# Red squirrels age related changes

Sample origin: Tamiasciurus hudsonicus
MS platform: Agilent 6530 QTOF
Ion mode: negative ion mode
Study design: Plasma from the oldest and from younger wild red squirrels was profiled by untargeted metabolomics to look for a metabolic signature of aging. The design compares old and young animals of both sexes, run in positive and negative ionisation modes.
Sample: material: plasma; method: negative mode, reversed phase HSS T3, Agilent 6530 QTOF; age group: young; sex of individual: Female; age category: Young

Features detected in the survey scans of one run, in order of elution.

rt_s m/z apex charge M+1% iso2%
36 464.731 6.6e3 - - -
36 580.648 6.3e3 - - -
36 578.650 6.0e3 - - -
36 172.022 5.9e3 - - -
36 222.867 5.3e3 - - -
36 222.049 5.2e3 - - -
36 520.692 5.1e3 - - -
36 406.772 4.3e3 - - -
36 402.778 4.2e3 - - -
36 294.803 3.6e3 - - -
36 524.686 3.2e3 - - -
36 420.750 1.6e3 - - -
36 522.688 4.5e3 - - -
36 340.780 2.8e3 - - -
37 502.634 5.7e3 - - -
39 129.020 7.2e3 - - -
39 341.911 5.3e3 - - -
39 281.958 4.9e3 - - -
39 250.951 4.5e3 - - -
39 148.061 4.1e3 - - -
39 245.046 3.1e3 - - -
39 274.956 2.0e3 - - -
40 166.039 7.2e3 - - -
40 189.087 5.4e3 - - -
40 88.041 5.2e3 - - -
40 75.010 3.2e3 - - -
40 612.079 2.6e3 - - -
40 624.076 2.5e3 - - -
40 117.021 2.5e3 - - -
40 247.049 2.2e3 - - -
40 59.015 1.7e3 - - -
40 670.039 1.3e3 - - -
41 160.842 7.6e3 - - -
41 439.043 7.3e3 - - -
41 162.839 7.1e3 - - -
41 686.114 5.5e3 - - -
41 269.056 4.9e3 - - -
41 497.001 4.6e3 - - -
41 425.081 4.6e3 - - -
41 132.033 4.0e3 - - -
